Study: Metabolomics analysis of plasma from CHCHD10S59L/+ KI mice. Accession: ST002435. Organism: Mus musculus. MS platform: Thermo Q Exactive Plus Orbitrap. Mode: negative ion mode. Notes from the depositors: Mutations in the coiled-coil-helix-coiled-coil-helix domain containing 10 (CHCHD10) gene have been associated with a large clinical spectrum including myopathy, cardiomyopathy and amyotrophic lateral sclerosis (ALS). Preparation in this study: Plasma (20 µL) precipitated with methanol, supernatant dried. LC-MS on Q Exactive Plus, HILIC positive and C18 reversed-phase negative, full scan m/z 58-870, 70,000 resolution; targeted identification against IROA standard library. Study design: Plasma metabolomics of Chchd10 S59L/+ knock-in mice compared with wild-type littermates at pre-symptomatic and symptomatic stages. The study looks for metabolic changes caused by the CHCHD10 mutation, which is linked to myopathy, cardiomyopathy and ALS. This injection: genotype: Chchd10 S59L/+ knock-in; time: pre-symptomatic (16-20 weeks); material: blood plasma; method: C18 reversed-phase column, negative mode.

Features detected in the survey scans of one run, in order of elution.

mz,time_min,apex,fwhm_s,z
279.233,13.37,1.7e5,9,-
511.292,13.37,8.1e5,4,1
535.292,13.37,7.9e5,4,1
209.085,13.37,3.5e5,10,-
101.023,13.37,1.9e5,2,-
487.292,13.38,1.0e6,5,1
505.313,13.39,2.9e5,8,-
651.280,13.39,2.2e5,7,-
702.313,13.39,2.0e5,8,-
297.244,13.39,7.3e5,4,-
612.262,13.40,1.7e5,7,-
626.277,13.40,1.8e5,6,-
387.157,13.40,2.7e5,3,1
173.925,13.41,4.7e5,46,-
769.298,13.42,3.3e5,9,1
486.283,13.43,1.8e5,9,-
498.291,13.44,1.1e6,7,-
463.292,13.44,5.3e5,4,1
442.257,13.44,2.9e5,24,-
349.236,13.44,2.0e5,4,-
738.422,13.44,2.3e5,6,1
327.255,13.45,8.0e5,3,1
339.216,13.45,7.2e5,3,1
407.203,13.45,2.1e5,3,-
545.277,13.45,4.1e5,3,1
131.034,13.45,2.0e5,15,-
452.279,13.46,5.7e5,3,1
367.190,13.46,1.9e5,3,1
499.294,13.47,3.5e5,8,-
423.276,13.47,2.4e5,3,1
421.297,13.47,6.4e5,3,1
552.332,13.47,4.6e5,8,1
497.274,13.47,2.1e5,3,-
145.923,13.49,3.3e5,11,-
306.920,13.50,2.1e5,7,-
184.915,13.50,3.1e5,10,-
446.907,13.51,8.2e5,9,1
146.997,13.51,2.1e5,6,-
413.292,13.51,1.8e5,4,1
279.128,13.51,1.7e5,9,-
337.239,13.51,1.7e5,3,-
452.924,13.51,8.2e5,9,-
514.894,13.51,6.0e5,7,1
421.227,13.51,3.3e5,16,-
508.877,13.51,2.2e5,9,-
104.953,13.51,1.7e5,5,-
582.882,13.52,3.6e5,8,1
650.869,13.52,2.5e5,6,-
100.932,13.52,7.1e5,1,-
198.931,13.52,4.0e5,10,-
297.244,13.52,3.6e5,4,1
485.280,13.53,5.7e5,20,-
299.260,13.53,2.8e5,3,1
520.911,13.53,4.6e5,9,-
379.157,13.53,3.5e5,7,1
588.898,13.53,3.1e5,8,-
656.887,13.53,1.7e5,5,-
287.223,13.54,1.9e5,3,1
488.324,13.54,1.7e5,4,-
114.933,13.54,7.2e5,1,-
496.275,13.54,3.2e5,8,-
529.306,13.55,2.7e5,10,-
451.307,13.55,2.3e5,2,1
415.227,13.55,1.9e5,14,-
379.235,13.56,5.0e5,6,-
614.347,13.56,1.9e5,6,-
323.259,13.58,2.3e5,3,-
670.290,13.58,1.1e6,9,-
694.265,13.58,2.4e5,9,-
257.212,13.58,2.3e5,23,-
533.303,13.58,1.7e5,5,-
224.129,13.58,7.7e5,9,-
256.156,13.58,7.3e5,9,-
627.280,13.58,4.9e5,9,-
806.502,13.58,2.4e5,9,-
255.233,13.59,3.7e5,6,-
531.287,13.59,2.8e5,2,-
101.023,13.59,2.2e5,14,-
281.143,13.59,1.8e5,11,-
149.027,13.59,1.8e5,6,-
671.399,13.59,1.7e5,5,-
611.328,13.59,1.7e5,6,-
399.276,13.60,2.6e5,2,-
626.277,13.61,1.1e6,10,-
463.292,13.61,1.0e6,4,1
610.325,13.61,7.5e5,11,-
613.265,13.61,3.9e5,9,-
671.293,13.61,3.0e5,8,-
688.263,13.61,1.8e5,9,-
680.250,13.61,2.7e5,12,1
670.396,13.62,4.6e5,5,-
612.262,13.63,9.9e5,10,-
117.918,13.63,1.1e6,2,-
171.946,13.64,2.1e5,7,-
532.299,13.64,4.3e5,9,-
598.291,13.64,3.7e5,11,-
489.308,13.64,3.1e5,4,-
478.294,13.65,2.2e5,3,1
677.310,13.65,1.1e6,13,-
594.342,13.65,5.9e5,11,1
539.418,13.65,4.1e5,2,-
342.265,13.65,2.8e5,3,1
591.351,13.66,3.5e5,7,1
812.282,13.67,4.1e5,15,1
678.312,13.67,2.5e5,13,-
351.255,13.67,2.2e5,3,1
590.348,13.67,1.1e6,8,-
744.295,13.67,1.1e6,15,1
738.277,13.67,5.6e5,13,1
806.265,13.67,3.1e5,13,-
433.334,13.67,2.3e5,3,1
117.918,13.68,1.2e6,2,-
471.381,13.69,9.1e5,2,1
584.357,13.69,3.4e5,7,1
224.185,13.69,2.1e5,14,-
557.327,13.69,4.8e5,3,1
344.281,13.69,2.7e5,3,1
431.318,13.69,1.7e5,3,-
443.302,13.70,3.7e5,6,1
117.918,13.70,1.1e6,2,-
297.244,13.70,6.1e5,3,1
312.173,13.70,8.4e5,42,-
295.189,13.70,7.8e5,3,1
227.201,13.70,7.5e5,3,1
363.177,13.70,2.8e5,3,-
425.148,13.70,2.6e5,4,-
145.050,13.70,2.3e5,38,-
114.989,13.70,1.8e5,17,-
524.408,13.70,1.7e5,2,-
357.160,13.71,3.0e5,3,-
431.164,13.71,2.3e5,3,1
356.130,13.71,3.5e5,5,1
414.136,13.71,2.8e5,3,1
131.034,13.71,2.1e5,25,-
101.023,13.72,2.4e5,16,-
115.932,13.72,2.0e5,2,-
453.286,13.73,1.7e5,2,-
445.297,13.74,4.7e5,3,1
100.932,13.74,2.5e5,5,-
435.312,13.75,7.0e5,3,1
399.276,13.75,3.3e5,3,-
367.247,13.76,5.2e5,3,1
313.239,13.76,2.6e5,4,-
382.182,13.77,1.8e5,2,-
369.205,13.77,3.0e5,2,1
75.007,13.78,2.4e5,11,-
353.232,13.78,1.7e5,4,-
341.270,13.78,2.0e5,3,1
285.244,13.79,8.3e5,4,1
455.317,13.79,4.7e5,3,1
377.143,13.79,2.4e5,4,-
313.165,13.79,2.3e5,29,-
419.302,13.80,9.5e5,3,1
277.218,13.80,6.3e5,3,1
335.260,13.80,4.4e5,2,1
666.400,13.81,3.8e5,5,1
764.293,13.81,2.6e5,8,-
634.372,13.81,2.2e5,7,-
696.305,13.82,3.3e5,7,-
636.341,13.82,3.1e5,7,-
703.326,13.82,5.4e5,9,1
506.325,13.82,5.0e5,9,1
556.318,13.82,4.0e5,6,1
652.293,13.82,3.1e5,8,-
312.255,13.83,4.9e5,3,-
830.593,13.83,2.5e5,9,-
770.310,13.84,5.9e5,8,1
569.355,13.84,3.0e5,7,-
638.278,13.84,2.9e5,8,-
671.269,13.84,2.7e5,3,1
838.298,13.84,2.4e5,8,1
97.930,13.84,2.2e5,7,-
159.946,13.85,1.9e5,10,-
650.405,13.86,3.2e5,5,1
421.297,13.86,2.9e5,3,1
173.925,13.87,4.0e5,19,-
75.007,13.87,2.4e5,19,-
171.102,13.87,2.1e5,3,-
565.384,13.88,2.2e5,2,-
326.271,13.90,4.9e5,3,1
832.608,13.91,1.8e5,14,-
529.281,13.92,9.1e5,3,1
321.205,13.92,2.3e5,6,-
297.244,13.92,4.5e5,3,1
450.332,13.92,1.7e5,5,-
449.328,13.94,5.9e5,4,-
682.431,13.94,4.9e5,3,1
712.442,13.94,2.4e5,4,1
429.286,13.96,1.7e5,3,-
370.146,13.97,2.5e5,4,-
588.898,13.97,5.6e5,10,-
362.941,13.97,4.0e5,6,-
118.932,13.97,2.9e5,6,-
740.436,13.97,2.2e5,5,-
253.217,13.98,1.1e6,2,1
396.891,13.98,3.7e5,10,-
279.128,13.98,3.1e5,5,-
508.877,13.98,2.9e5,6,-
101.923,13.98,2.4e5,2,-
113.023,13.98,1.8e5,16,-
